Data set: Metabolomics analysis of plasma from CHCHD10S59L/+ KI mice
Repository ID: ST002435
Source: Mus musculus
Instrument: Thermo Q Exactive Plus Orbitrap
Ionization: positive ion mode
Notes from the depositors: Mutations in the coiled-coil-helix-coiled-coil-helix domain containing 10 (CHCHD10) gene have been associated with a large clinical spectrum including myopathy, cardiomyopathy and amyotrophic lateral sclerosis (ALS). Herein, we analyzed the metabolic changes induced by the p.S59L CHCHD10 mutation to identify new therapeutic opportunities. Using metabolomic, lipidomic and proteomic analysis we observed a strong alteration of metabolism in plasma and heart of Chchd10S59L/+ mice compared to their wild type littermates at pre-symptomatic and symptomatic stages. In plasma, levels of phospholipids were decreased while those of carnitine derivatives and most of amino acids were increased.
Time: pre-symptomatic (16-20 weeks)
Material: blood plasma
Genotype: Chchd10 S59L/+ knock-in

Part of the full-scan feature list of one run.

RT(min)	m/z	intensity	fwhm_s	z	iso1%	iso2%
2.48	180.087	8.3e6	18	1	6	-
2.48	85.029	3.8e6	14	-	-	-
2.48	145.050	3.7e6	14	1	7	-
2.49	289.177	3.4e6	7	1	15	-
2.57	427.118	5.8e6	8	1	18	4
2.58	103.051	3.3e6	6	-	-	-
2.61	257.075	4.6e6	7	1	9	-
2.62	254.095	3.6e6	9	1	15	33
2.64	333.164	6.6e6	20	1	20	5
2.65	342.141	1.9e7	11	1	14	3
2.65	162.076	1.4e7	14	1	6	-
2.65	144.066	4.6e6	24	1	8	-
2.65	226.083	3.5e6	8	1	12	-
2.65	112.051	3.0e6	8	1	5	-
2.67	241.082	6.6e6	14	1	10	-
2.67	204.087	2.9e6	9	1	10	-
2.70	244.080	3.5e6	11	-	-	-
2.76	223.053	3.0e6	11	-	-	-
2.76	205.042	2.6e6	11	-	-	-
2.77	364.122	2.8e6	17	-	-	-
2.77	245.075	5.5e6	8	1	8	2
2.88	112.051	3.2e6	8	-	-	-
2.90	166.073	3.8e6	7	1	6	-
2.92	146.082	6.4e6	244	-	-	-
2.93	139.051	4.9e6	7	1	8	-
2.93	118.087	3.2e6	85	-	-	-
2.93	177.047	2.8e6	11	-	-	-
2.94	240.079	6.1e7	11	1	13	33
2.95	195.057	6.2e6	11	1	13	-
2.97	125.016	1.6e7	15	-	-	-
2.97	127.013	4.8e6	15	-	-	-
2.97	179.063	4.2e6	15	-	-	-
2.98	207.058	1.1e7	16	-	-	-
2.98	220.089	4.2e6	15	-	-	-
2.98	118.087	3.0e6	2	-	-	-
3.01	118.087	3.1e6	3	-	-	-
3.01	238.100	3.8e8	16	1	14	32
3.01	209.055	3.7e6	14	-	-	-
3.02	319.148	3.9e6	19	1	18	-
3.03	171.150	1.1e7	13	-	-	-
3.03	214.155	1.0e7	12	1	11	-
3.04	154.123	5.0e6	12	1	11	-
3.07	305.133	6.8e6	16	-	-	-
3.08	116.071	3.5e6	278	-	-	-
3.10	296.170	4.7e6	10	-	-	-
3.11	130.050	3.7e6	5	-	-	-
3.11	122.097	2.9e6	77	-	-	-
3.14	150.113	1.3e7	210	1	7	-
3.16	118.087	3.3e6	176	-	-	-
3.33	244.093	2.9e6	9	-	-	-
3.42	112.051	2.2e7	15	-	-	-
3.43	170.082	1.1e7	5	-	-	-
3.44	455.190	2.6e6	8	1	19	-
3.51	305.133	1.5e7	15	-	-	-
3.62	126.067	2.7e6	9	-	-	-
3.62	300.193	3.9e6	7	1	15	-
3.65	253.101	4.7e6	9	1	13	-
3.72	339.229	8.2e7	12	1	19	2
3.75	227.126	5.2e6	8	-	-	-
3.78	114.067	1.6e8	10	1	4	-
3.82	256.092	5.8e6	15	-	-	-
3.84	254.095	1.8e7	15	-	-	-
3.84	311.197	4.8e6	8	1	20	2
3.91	446.248	5.3e6	23	1	27	-
3.91	217.119	3.3e6	6	1	10	-
4.05	402.214	2.8e6	8	-	-	-
4.23	189.087	7.8e6	7	1	7	-
4.23	254.095	5.8e6	11	1	14	31
4.23	130.050	2.7e6	7	1	7	-
4.65	251.037	4.4e6	11	-	-	-
4.66	126.022	1.1e8	14	1	0	5
4.66	108.012	3.5e6	13	1	3	6
4.86	70.066	3.0e6	12	-	-	-
4.89	130.098	6.4e6	10	-	-	-
4.97	302.197	1.9e7	9	1	16	2
4.97	400.343	2.7e6	12	1	25	-
5.02	192.160	1.5e7	9	-	-	-
5.09	74.097	8.0e6	10	-	-	-
5.14	158.154	4.3e6	11	1	10	-
5.20	321.128	2.8e6	20	-	-	-
5.21	130.087	9.1e6	203	-	-	-
5.30	192.160	6.1e6	8	1	10	-
5.42	146.093	6.6e6	8	-	-	-
5.49	342.140	2.8e6	7	1	15	2
5.70	167.093	4.3e6	4	1	7	-
5.79	116.108	3.7e6	7	1	7	-
5.90	205.098	3.1e7	4	-	-	-
5.91	188.071	6.0e7	4	1	12	-
5.91	342.140	5.2e6	9	-	-	-
5.91	146.060	4.5e6	4	1	10	-
5.91	118.066	2.7e6	4	1	8	2
5.91	321.128	1.1e7	4	1	17	4
5.92	162.076	3.4e6	9	1	9	-
5.93	249.062	3.4e6	3	1	13	-
5.95	132.102	7.3e6	4	1	6	1
5.97	248.126	3.4e6	5	1	13	-
5.97	116.107	3.1e6	3	1	8	-
6.01	202.180	9.4e6	3	1	13	-
6.05	294.940	1.4e7	14	-	-	-
6.05	567.894	4.1e6	13	1	39	-
6.05	703.869	2.8e6	13	-	-	-
6.06	159.968	2.9e6	13	-	-	-
6.07	226.952	3.3e8	14	1	4	-
6.07	362.927	6.6e7	13	1	6	-
6.07	634.878	3.2e7	13	-	-	-
6.07	499.906	4.5e6	13	1	34	-
6.07	771.857	2.9e6	12	-	-	-
6.08	90.977	1.2e8	14	1	1	-
6.08	364.122	6.8e6	6	-	-	-
6.08	736.860	3.8e6	11	-	-	-
6.09	430.915	8.4e7	13	1	7	3
6.09	498.902	4.9e7	13	-	-	-
6.09	566.890	4.0e7	13	-	-	-
6.09	702.866	2.4e7	13	-	-	-
6.09	770.854	2.2e7	12	-	-	-
6.09	838.842	8.6e6	13	-	-	-
6.09	804.848	5.4e6	11	-	-	-
6.09	200.090	5.1e6	17	-	-	-
6.09	635.881	3.4e6	13	-	-	-
6.09	146.081	3.2e6	8	-	-	-
6.10	158.964	1.2e8	14	-	-	-
6.10	228.956	4.1e6	13	1	5	-
6.17	172.095	3.6e6	21	-	-	-
6.25	210.051	1.2e7	7	1	11	-
6.26	346.026	4.0e6	6	-	-	-
6.28	120.081	1.1e7	7	1	9	-
6.28	166.087	1.1e7	6	-	-	-
6.34	122.097	5.8e6	10	1	9	-
6.36	202.180	7.5e7	2	1	12	1
6.52	176.066	1.8e7	7	1	6	-
6.52	312.041	3.9e6	7	1	9	-
6.54	132.102	5.0e7	7	1	7	-
6.54	86.097	3.5e7	7	1	6	-
6.65	226.046	3.5e6	6	-	-	-
6.66	182.082	7.8e6	7	1	10	1
6.66	136.076	3.1e6	7	1	9	-
6.66	165.055	2.7e6	7	1	11	-
6.76	291.851	2.7e6	9	-	-	-
6.77	206.886	7.2e7	9	-	-	-
6.77	542.732	2.5e7	8	1	7	51
6.77	292.846	2.2e7	9	-	-	-
6.77	458.771	2.2e7	8	1	6	42
6.77	374.810	6.6e6	8	-	-	-
6.77	626.694	6.6e6	8	1	10	65
6.77	710.656	4.5e6	7	1	9	76
6.77	794.618	3.5e6	8	1	19	77
6.77	546.729	2.9e6	7	-	-	-
6.77	122.925	1.2e8	10	1	1	16
6.77	290.848	7.9e7	9	-	-	-
6.77	208.884	1.7e7	9	-	-	-
6.79	294.844	2.7e6	9	1	5	-
6.86	274.874	4.5e6	18	-	-	-
6.87	832.589	3.4e6	5	1	52	-
6.87	834.604	8.7e6	4	1	51	18
6.91	848.560	6.3e6	5	1	43	-
6.91	76.076	1.1e7	9	-	-	-
6.91	810.603	2.8e7	4	1	49	-
6.92	846.540	3.7e6	6	1	38	-
6.92	225.970	3.3e6	7	1	6	14
6.93	150.059	6.2e6	8	1	7	5
6.93	808.584	1.9e7	6	1	37	-
6.93	844.528	1.5e7	6	1	50	-
6.95	806.572	8.0e7	5	1	53	-
6.99	820.528	2.0e7	5	1	47	-
7.00	782.572	8.1e7	5	1	49	-
7.01	812.619	2.2e7	5	1	52	-
7.01	780.557	1.1e7	5	1	49	-
7.01	818.512	2.8e6	5	1	50	-
7.03	116.071	2.8e6	19	-	-	-
7.06	800.619	6.8e6	5	1	50	23
7.07	824.559	2.8e7	6	1	48	23
7.07	822.543	1.2e7	6	1	49	-
7.07	784.587	9.5e7	6	-	-	-
7.07	788.614	5.6e7	5	1	34	8
7.09	786.603	2.7e8	5	1	48	-
7.09	785.591	4.7e7	6	-	-	-
7.10	125.000	3.1e6	2	-	-	-
7.11	176.092	2.8e6	72	-	-	-
7.11	178.108	2.2e7	123	1	9	-
7.11	774.602	3.4e6	5	1	41	10
7.13	125.000	3.5e6	2	-	-	-
7.14	772.588	8.7e6	5	1	50	-
7.14	780.554	7.0e6	6	-	-	-
7.15	146.081	7.7e6	67	-	-	-
7.16	760.585	2.7e8	5	1	41	10
7.16	798.542	1.7e7	6	1	46	17
7.16	756.557	1.8e7	7	1	47	-
7.18	758.572	5.6e8	5	1	47	-
7.18	796.527	3.6e7	6	1	43	-
7.18	184.074	1.5e7	7	1	5	-
7.18	125.000	3.8e6	4	-	-	-
7.18	781.558	3.4e6	6	-	-	-
7.18	98.985	2.9e6	6	-	-	-
7.18	148.097	1.6e7	67	-	-	-
7.21	746.571	3.7e6	3	1	47	14
7.21	744.556	3.4e6	3	1	50	-
7.23	802.596	2.8e6	11	-	-	-
7.23	732.556	1.8e7	4	1	44	-
7.23	816.578	1.3e7	5	1	48	14
7.24	770.512	3.2e6	4	1	46	-
7.25	800.583	1.1e7	5	1	46	-
7.25	730.541	2.9e6	5	1	44	-
7.27	734.571	1.2e7	5	1	43	11
7.27	798.568	4.1e6	5	1	49	-
7.27	814.563	3.6e6	8	1	49	-
7.33	789.550	1.3e7	5	-	-	-
7.33	774.566	8.0e6	12	1	40	-
7.33	826.502	4.3e6	5	1	44	-
7.36	788.546	2.7e7	5	-	-	-
7.36	772.551	2.2e7	5	1	46	-
7.36	810.502	3.1e6	4	1	43	-
7.39	150.113	3.2e7	7	1	0	-
7.39	132.102	3.8e6	17	1	7	-
7.39	172.095	4.0e6	5	1	7	-
7.46	818.593	7.4e6	6	1	44	15
7.48	120.102	1.7e7	7	1	6	1
7.48	102.092	5.7e6	7	1	5	-
7.56	118.087	5.4e7	7	1	6	-
7.56	72.082	5.1e7	7	1	0	-
7.57	790.562	2.1e7	7	1	47	12
7.57	828.515	3.5e6	7	1	45	-
7.73	159.077	5.9e6	9	-	-	-
7.73	131.082	3.6e6	9	1	6	-
7.74	130.087	9.3e6	69	-	-	-
7.91	678.473	7.2e6	5	-	-	-
7.92	679.476	2.7e6	5	-	-	-
7.96	676.457	2.8e6	6	1	38	-
8.01	232.155	9.1e6	4	1	12	1
8.04	130.087	7.6e6	4	-	-	-
8.04	104.096	4.2e6	3	-	-	-
8.04	148.097	9.6e6	4	-	-	-
8.05	146.081	4.7e6	4	-	-	-
8.08	104.107	1.0e9	4	1	0	-
8.08	60.082	5.0e6	7	1	4	-
8.08	105.111	6.0e7	4	1	0	-
8.10	104.108	9.3e8	3	1	5	-
8.14	650.441	1.2e7	6	1	39	9
8.22	186.088	9.1e6	4	1	7	2
8.31	666.436	6.0e6	5	1	36	9
8.31	811.672	3.0e6	6	1	55	-
8.33	813.687	2.7e6	6	1	50	15
8.35	636.425	7.0e6	5	1	35	8
8.36	74.097	3.3e6	8	-	-	-
8.48	150.113	7.0e6	107	-	-	-
8.50	160.133	2.4e8	6	1	8	-
8.51	74.061	7.6e6	6	-	-	-
8.51	102.056	6.7e6	6	1	5	-
8.51	120.066	1.9e7	6	1	5	-
8.52	146.081	5.3e6	86	-	-	-
8.57	137.071	3.7e7	6	1	8	-
8.57	676.421	4.4e6	6	1	40	-
8.68	130.087	2.0e7	6	1	7	-
8.71	218.139	2.7e7	4	1	11	1
8.76	704.581	4.5e6	5	-	-	-
8.77	703.577	1.1e7	5	-	-	-
8.80	701.562	5.5e6	5	1	42	-
8.83	622.410	5.5e6	5	1	35	8
8.83	118.062	3.5e6	5	1	4	-
8.86	90.056	2.0e7	5	1	4	1
8.86	606.378	5.3e6	5	1	33	-
8.92	116.071	2.6e8	5	1	6	-
8.92	70.066	5.0e7	5	1	0	-
8.98	610.373	7.7e6	3	1	31	7
8.99	106.050	1.1e7	6	1	3	1
9.01	261.145	3.1e6	4	1	12	-
9.04	144.982	4.2e6	15	-	-	-
9.04	235.093	3.7e6	10	1	10	-
9.04	594.378	1.0e7	5	1	32	-
9.07	157.097	5.9e6	4	1	8	-
9.12	132.066	2.5e7	5	-	-	-
9.12	86.061	2.9e6	6	-	-	-
9.13	190.083	7.6e6	4	1	6	1
9.16	182.986	3.0e6	5	1	4	-
9.17	342.140	6.8e6	6	-	-	-
9.22	162.076	3.9e6	7	1	6	-
9.22	118.087	2.0e7	6	1	6	-
9.22	596.357	8.9e6	3	1	28	6
9.24	319.151	4.2e6	3	1	15	3
9.26	568.341	6.4e6	4	1	31	7
9.26	144.102	3.4e6	4	1	8	-
9.31	148.061	2.7e7	5	1	6	1
9.31	130.050	6.6e6	4	1	5	-
9.31	84.045	3.3e6	6	1	5	-
9.32	544.341	1.1e7	4	1	30	-
9.36	524.372	1.0e8	4	1	29	5
9.36	546.356	6.6e6	3	1	32	-
9.36	184.074	3.6e6	7	1	5	9
9.38	578.419	3.0e6	4	1	34	8
9.38	319.151	4.6e6	2	1	16	-
9.38	162.076	3.7e6	2	1	7	-
9.42	522.357	7.0e7	4	1	28	-
9.42	90.056	1.6e7	4	1	4	-
9.45	552.403	2.2e7	4	1	30	6
9.47	146.118	5.3e7	5	1	8	-
9.50	204.123	9.4e8	4	1	10	1
9.50	85.029	7.4e6	4	1	5	-
9.50	145.050	5.2e6	4	1	8	-
9.50	205.121	3.1e6	3	-	-	-
9.50	144.102	3.0e6	4	1	8	-
9.53	520.341	9.3e7	4	1	30	5
9.53	133.061	5.2e6	6	1	6	-
9.54	148.097	1.1e7	354	-	-	-
9.54	203.114	3.8e6	4	-	-	-
9.55	550.388	2.0e7	4	1	29	6
9.55	430.127	7.6e6	4	1	22	32
9.56	538.388	1.4e7	4	1	31	5
9.56	568.341	6.4e7	4	1	33	6
9.57	146.081	5.4e6	8	-	-	-
9.57	518.323	4.5e6	3	1	26	-
9.57	534.297	2.6e6	3	1	30	10
9.58	184.073	8.7e6	5	-	-	-
9.58	496.341	2.4e8	4	1	27	5
9.59	627.411	7.2e6	3	-	-	-
9.63	548.373	5.4e6	4	1	34	-
9.63	231.062	2.8e6	3	1	9	-
9.63	116.071	2.6e6	1	-	-	-
9.64	132.077	3.1e8	5	1	4	-
9.64	263.147	8.6e6	4	1	9	-
9.64	90.056	6.3e6	5	-	-	-
9.64	133.074	3.7e6	5	1	7	-
9.64	544.341	5.8e7	4	1	31	-
9.64	675.411	5.4e6	3	1	37	-
9.64	114.067	3.5e6	5	1	6	-
9.65	655.442	3.6e7	3	1	35	7
9.65	562.328	4.3e6	4	1	29	9
9.65	104.108	2.6e6	2	-	-	-
9.66	524.372	4.5e8	4	1	29	5
9.67	546.356	2.9e7	3	1	31	4
9.67	494.325	7.0e6	5	1	30	-
9.69	653.427	3.8e6	3	1	39	-
9.70	128.020	3.0e6	8	-	-	-
9.70	110.009	3.2e6	7	-	-	-
9.71	104.108	5.8e6	6	1	7	-
9.71	104.071	9.8e6	4	-	-	-
9.71	151.036	1.7e7	6	1	5	13
9.71	590.332	2.7e6	3	1	43	17
9.72	522.356	3.5e8	4	1	29	-
9.72	533.843	2.8e6	3	-	-	-
9.73	533.341	4.5e6	3	-	-	-
9.74	524.362	1.5e7	2	1	11	1
9.74	146.081	5.1e6	11	-	-	-
9.74	560.313	8.4e6	5	1	28	8
9.76	510.357	2.0e7	4	1	26	5
9.79	169.059	2.9e6	3	1	7	-
9.80	171.077	2.9e6	5	-	-	-
9.80	215.052	2.8e6	7	-	-	-
9.80	84.045	1.4e7	5	1	5	-
9.81	130.050	8.9e7	5	1	6	-
9.81	558.297	1.2e7	3	1	29	7
9.81	542.324	9.2e6	8	1	32	7
9.81	531.325	4.5e6	3	2	72	-
9.81	315.116	3.2e6	4	-	-	-
9.81	147.077	1.6e8	5	1	5	1
9.82	520.341	5.4e8	3	1	28	5
9.82	101.072	4.1e6	3	-	-	-
9.82	508.342	4.1e6	4	-	-	-
9.84	519.326	6.9e6	5	2	47	-
9.85	104.107	4.7e6	2	-	-	-
9.87	118.087	2.7e6	2	-	-	-
9.88	496.341	1.2e9	4	1	27	5
9.88	754.993	5.0e6	3	2	87	-
9.88	507.325	9.2e6	4	2	66	-
9.88	104.108	6.1e6	3	1	5	-
9.88	184.074	6.0e6	5	-	-	-
9.88	146.081	5.4e6	4	-	-	-
9.88	564.316	3.3e6	4	1	38	-
9.88	116.071	2.7e6	7	-	-	-
9.91	518.323	1.2e7	6	-	-	-
9.91	534.297	1.0e7	5	1	29	7
9.91	146.081	5.3e6	18	-	-	-
9.92	160.097	3.7e6	4	1	10	-
9.94	497.160	2.9e6	5	1	24	-
9.95	494.325	7.5e7	4	1	27	-
9.97	262.166	6.9e6	3	1	13	1
9.97	204.124	3.8e6	11	1	10	-
9.98	482.325	8.0e6	3	1	25	4
9.99	248.150	4.4e6	4	1	13	1
10.00	508.377	3.6e6	4	1	29	-
10.01	132.077	8.0e6	9	1	5	-
10.06	116.071	2.8e6	11	-	-	-
10.09	58.066	4.1e6	1	-	-	-
10.09	468.310	8.2e6	4	1	26	5
10.10	163.110	4.8e6	4	-	-	-
10.11	162.113	1.3e9	4	1	8	1
10.11	102.092	4.7e6	5	1	8	-
10.11	58.066	6.4e6	2	-	-	-
10.12	323.218	3.8e6	3	1	18	-
10.13	319.223	5.1e6	4	-	-	-
10.13	279.192	3.0e7	4	1	11	1
10.14	58.066	7.1e6	3	-	-	-
10.15	158.118	1.4e8	6	1	9	1
10.16	275.197	9.1e6	3	-	-	-
10.16	482.362	5.0e6	3	1	26	-
10.17	235.166	4.1e7	4	1	11	1
10.17	257.148	1.1e7	3	1	12	-
10.17	119.084	5.1e6	5	1	11	-
10.17	118.087	1.2e9	5	1	6	-
10.17	156.042	5.3e6	5	-	-	-
10.17	138.055	7.7e7	5	1	8	-
10.18	140.068	4.8e6	6	1	8	-
